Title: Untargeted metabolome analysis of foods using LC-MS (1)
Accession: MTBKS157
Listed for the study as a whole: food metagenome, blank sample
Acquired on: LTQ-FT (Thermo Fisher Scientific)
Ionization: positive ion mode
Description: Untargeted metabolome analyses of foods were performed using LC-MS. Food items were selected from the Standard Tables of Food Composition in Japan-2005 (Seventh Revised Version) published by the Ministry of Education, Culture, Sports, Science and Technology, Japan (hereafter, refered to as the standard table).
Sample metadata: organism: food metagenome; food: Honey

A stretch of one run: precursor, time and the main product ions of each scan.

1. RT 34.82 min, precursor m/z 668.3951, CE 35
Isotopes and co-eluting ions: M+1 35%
318.3007 999; 650.3035 868; 651.3063 437; 505.9994 429; 488.0810 223; 594.5870 208; 345.2780 193; 624.2728 152; 446.3820 147; 302.1801 136; 299.7992 96; 614.4558 92; 567.6829 86; 632.0265 86; 626.5037 81; 647.7778 76; 255.3147 40

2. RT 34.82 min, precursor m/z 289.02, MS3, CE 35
271.1227 999; 168.9042 336; 228.9992 315; 253.2072 208; 144.8738 206; 261.1620 185; 192.9715 127; 177.2948 119; 242.8834 103

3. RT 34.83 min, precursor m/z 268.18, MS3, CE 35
212.1135 999; 252.0631 73

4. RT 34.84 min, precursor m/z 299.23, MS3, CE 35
227.1488 999; 290.2145 205; 165.8372 184; 269.1917 137; 254.2399 54

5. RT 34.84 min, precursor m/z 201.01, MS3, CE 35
173.0692 999; 85.9879 74

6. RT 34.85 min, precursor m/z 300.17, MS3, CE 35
283.0515 999; 282.2838 417; 183.2593 348; 197.9260 257; 137.0677 201; 127.0064 182; 240.2794 158; 215.0865 140; 236.2652 114; 86.0050 110; 272.3407 108; 201.4705 108; 270.4067 92

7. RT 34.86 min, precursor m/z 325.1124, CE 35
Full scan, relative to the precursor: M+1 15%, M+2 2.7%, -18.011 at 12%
288.9158 999; 268.1525 679; 269.1317 330; 271.0092 300; 307.0303 193; 288.2699 165; 258.7700 146; 162.7941 121; 308.0896 112; 253.0598 67; 144.8445 64

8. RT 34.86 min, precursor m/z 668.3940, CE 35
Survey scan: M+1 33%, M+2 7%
657.4971 999; 318.2670 683; 650.2070 615; 354.1655 294; 303.2086 219; 608.4886 137; 614.3544 137; 380.0613 83; 470.3603 74; 490.4089 59; 548.4109 54; 632.3069 51

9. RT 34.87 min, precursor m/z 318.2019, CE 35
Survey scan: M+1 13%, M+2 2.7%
200.9846 999; 300.1651 180; 205.1181 112; 173.1033 86; 282.0688 54

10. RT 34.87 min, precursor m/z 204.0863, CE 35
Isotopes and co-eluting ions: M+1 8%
167.9225 999; 113.9328 633; 186.0226 337; 137.9203 312; 125.9073 242; 156.0430 196; 95.8971 158; 143.9774 127; 149.9415 75

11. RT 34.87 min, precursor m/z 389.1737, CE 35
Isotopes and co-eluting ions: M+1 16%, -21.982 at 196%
227.1605 999; 299.1942 201; 371.2456 111; 329.2418 102; 228.1823 75; 380.0135 54

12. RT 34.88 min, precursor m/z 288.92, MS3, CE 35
253.0670 999; 271.1840 815; 206.9841 545; 175.0890 233; 150.9241 129; 160.9809 128; 90.7413 96; 211.2509 88; 165.2061 88

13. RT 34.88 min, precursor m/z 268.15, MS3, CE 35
212.0930 999; 212.9910 52

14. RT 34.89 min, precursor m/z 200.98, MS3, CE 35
173.0633 999; 85.9520 80

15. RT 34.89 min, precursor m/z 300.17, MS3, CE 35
183.1873 999; 283.2975 822; 240.1260 411; 215.0077 410; 259.0639 389; 189.3605 354; 271.7207 262; 162.1224 182; 212.0550 171; 209.2844 113

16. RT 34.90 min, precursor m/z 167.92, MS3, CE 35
109.9911 999; 125.9763 718; 149.9546 392; 138.0464 253; 127.0277 169; 97.9641 60; 122.1440 56; 98.9191 46

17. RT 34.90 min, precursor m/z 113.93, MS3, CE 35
95.9777 999

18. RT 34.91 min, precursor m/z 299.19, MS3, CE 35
227.0890 999; 269.0384 209; 290.2335 144; 279.3281 83

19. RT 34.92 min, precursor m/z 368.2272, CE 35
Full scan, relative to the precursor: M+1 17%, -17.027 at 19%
332.8014 999; 350.0151 917; 350.8691 678; 332.1117 670; 170.9557 664; 153.0672 405; 188.0637 227; 206.1006 190; 315.0743 119; 260.1904 100; 304.8576 83; 330.9221 82; 259.1539 80; 158.2013 62; 187.0338 58; 314.2431 53; 239.8236 52; 308.2755 46; 266.0519 43; 322.3152 42

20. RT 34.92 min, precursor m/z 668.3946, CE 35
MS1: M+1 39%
318.0782 999; 492.3103 280; 392.8526 278; 640.6226 206; 584.4291 172; 650.6317 162; 549.0977 128; 470.0719 125; 302.3483 118; 200.9808 103

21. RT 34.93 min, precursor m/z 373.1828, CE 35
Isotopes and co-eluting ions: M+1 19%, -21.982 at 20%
355.2271 999; 283.2349 462; 313.2841 297; 211.1697 201; 325.3358 95; 356.3508 89; 253.2310 77; 201.0726 59; 314.2691 45

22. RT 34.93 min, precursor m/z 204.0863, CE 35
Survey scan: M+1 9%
167.9951 999; 114.0016 652; 186.0907 410; 138.0515 273; 125.9782 250; 155.9925 201; 143.9875 127; 150.0408 51

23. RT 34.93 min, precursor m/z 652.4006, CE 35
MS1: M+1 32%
634.4805 999; 302.1494 368; 635.9013 341; 589.6011 259; 586.0504 227; 491.4393 138; 608.1853 134; 493.4337 128; 490.6525 119; 318.2914 93; 570.5433 88; 607.4301 85; 616.2440 54; 562.2089 53

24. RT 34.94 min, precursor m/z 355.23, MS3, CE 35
325.3162 999; 337.2156 544; 295.4110 73; 210.9018 55; 247.2000 49; 224.4504 41

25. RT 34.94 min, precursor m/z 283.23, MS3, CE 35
211.1675 999; 253.1379 371; 265.0622 135; 274.2404 82; 202.1948 74; 268.5027 64

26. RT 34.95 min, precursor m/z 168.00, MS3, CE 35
109.9601 999; 126.0654 946; 150.0011 817; 138.0598 257; 122.0725 153; 139.7852 106; 127.0751 61; 95.8597 51; 83.8381 45

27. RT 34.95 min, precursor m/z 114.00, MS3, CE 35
95.9900 999

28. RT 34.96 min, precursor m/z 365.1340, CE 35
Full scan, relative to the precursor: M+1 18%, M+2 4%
247.0596 999; 347.1181 736; 292.1216 359; 229.1193 353; 329.2334 254; 348.2452 108; 256.1510 87; 230.0747 75; 330.1918 52; 271.0875 50; 254.1443 41; 274.2116 40

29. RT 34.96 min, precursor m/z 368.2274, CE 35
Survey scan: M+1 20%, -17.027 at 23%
170.7966 999; 350.1021 888; 350.7529 671; 152.9986 536; 333.2417 266; 206.0555 225; 278.2415 216; 187.0094 175; 314.9724 154; 169.1717 147; 302.0594 118; 313.9420 78; 170.1367 69; 353.7187 63; 187.9941 60; 247.3079 50; 219.0629 47; 322.7668 45

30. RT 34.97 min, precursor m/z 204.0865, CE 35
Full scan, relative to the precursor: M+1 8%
167.9555 999; 113.9773 617; 186.0975 403; 137.9541 320; 155.9642 221; 125.9558 218; 143.9711 104; 150.0052 86; 95.8834 86

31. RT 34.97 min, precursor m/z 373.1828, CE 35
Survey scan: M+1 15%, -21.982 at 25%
355.2379 999; 283.1605 442; 313.1779 343; 211.0519 144; 201.0736 70; 343.3291 50; 203.0826 45

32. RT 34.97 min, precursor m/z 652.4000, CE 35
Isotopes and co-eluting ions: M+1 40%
634.0840 999; 302.1176 599; 616.3209 574; 586.5056 425; 634.9553 363; 608.4122 235; 637.6451 230; 612.3587 209; 562.5356 209; 642.9210 151; 598.5374 122; 501.3964 108; 490.4329 100; 472.1674 85; 517.9821 76; 184.7759 59

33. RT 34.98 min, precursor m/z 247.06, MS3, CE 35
229.1870 999; 230.1787 182; 144.0831 116; 202.0849 79; 201.1368 46

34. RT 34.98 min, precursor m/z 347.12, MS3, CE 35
329.2299 999; 274.1882 318; 270.1235 245; 330.1845 178; 229.0082 119; 256.0805 112; 283.1401 103; 311.2006 69; 245.1514 61; 293.1036 61; 241.3706 57; 215.0846 55; 301.3105 48; 253.8992 42

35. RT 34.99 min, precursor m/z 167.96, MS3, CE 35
110.0020 999; 126.0269 616; 149.9075 555; 127.0695 180; 138.0062 149; 108.0096 45

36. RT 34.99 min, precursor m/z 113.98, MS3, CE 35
95.9238 999

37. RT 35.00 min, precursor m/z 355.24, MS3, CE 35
337.2151 999; 325.3606 476; 195.2027 470; 211.1427 199; 295.4804 190; 307.2249 104; 327.3198 96; 283.0981 44

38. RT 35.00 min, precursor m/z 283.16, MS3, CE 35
211.2061 999; 253.2068 496; 229.0731 169; 224.0279 57

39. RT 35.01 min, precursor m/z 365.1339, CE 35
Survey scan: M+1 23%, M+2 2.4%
247.1171 999; 347.1511 794; 292.1211 400; 229.0873 347; 329.2440 259; 348.1758 134; 274.2097 92; 256.1006 80; 271.0693 61; 230.2091 58; 311.1632 54

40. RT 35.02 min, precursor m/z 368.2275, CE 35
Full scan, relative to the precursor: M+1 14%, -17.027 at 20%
350.2172 999; 170.8145 799; 152.9418 659; 351.1366 286; 315.1564 232; 206.0301 196; 248.0105 156; 325.1363 154; 307.8330 124; 188.1560 98; 230.0180 92; 339.4008 88; 314.0403 81; 322.1800 76; 297.2119 68; 231.0661 68; 358.8050 68; 276.2047 57; 216.0877 55; 294.1249 52; 226.9131 48; 250.2790 46; 323.1813 43; 282.2210 42

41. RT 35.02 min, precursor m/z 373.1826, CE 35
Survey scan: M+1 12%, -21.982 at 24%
355.2998 999; 283.1533 450; 313.2522 415; 211.1123 171; 253.2966 98; 200.9803 71; 325.1567 60

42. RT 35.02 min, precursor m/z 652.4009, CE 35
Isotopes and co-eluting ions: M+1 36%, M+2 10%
634.2353 999; 626.4809 984; 302.1583 690; 616.9350 620; 640.8329 286; 490.4515 264; 332.1755 230; 443.2888 215; 310.1475 186; 568.2787 121; 313.3427 107; 318.2022 99; 489.3437 56

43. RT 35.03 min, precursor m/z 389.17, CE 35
227.1668 999; 299.1443 60; 371.3580 53

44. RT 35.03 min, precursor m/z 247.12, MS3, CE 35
229.0286 999; 230.0966 191; 144.0681 152

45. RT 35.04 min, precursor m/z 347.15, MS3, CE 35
329.1631 999; 311.1909 198; 270.2141 157; 330.2125 153; 229.2115 109; 301.1990 107; 256.1362 100; 245.0636 100; 269.2283 97; 274.0621 91; 215.1575 61; 283.1846 59; 293.1693 51; 242.9819 45; 287.2753 40

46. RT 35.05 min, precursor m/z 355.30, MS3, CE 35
325.3209 999; 337.1800 306; 295.0040 142; 265.2109 132; 283.1370 116; 313.1802 69; 277.3453 55; 124.9542 53; 195.0948 48; 326.1121 46; 280.4177 40

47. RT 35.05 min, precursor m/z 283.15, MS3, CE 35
211.1574 999; 253.1786 56; 273.9082 45

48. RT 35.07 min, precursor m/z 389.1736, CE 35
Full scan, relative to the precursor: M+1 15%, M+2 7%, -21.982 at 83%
227.0883 999; 371.0262 53; 228.2441 42

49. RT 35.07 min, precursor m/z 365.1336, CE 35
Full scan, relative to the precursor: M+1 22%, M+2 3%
247.1310 999; 347.1075 675; 292.2114 297; 229.0616 290; 329.1771 253; 256.1186 93; 348.2054 83; 274.0944 77; 271.1724 51; 230.0169 48; 311.2147 47; 330.2016 45; 270.1748 43

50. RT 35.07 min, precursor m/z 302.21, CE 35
184.9201 999; 157.0346 117; 284.0906 49

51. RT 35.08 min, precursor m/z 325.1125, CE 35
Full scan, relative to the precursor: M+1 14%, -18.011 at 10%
289.9874 999; 269.3192 552; 272.0853 296; 270.2228 242; 308.2333 228; 268.0440 180; 289.3304 167; 317.3765 131; 320.9625 122; 236.2349 117; 211.0796 110; 309.1240 107; 253.9292 102; 245.1540 87; 145.9441 53; 281.9808 50; 242.2388 47; 280.3145 44
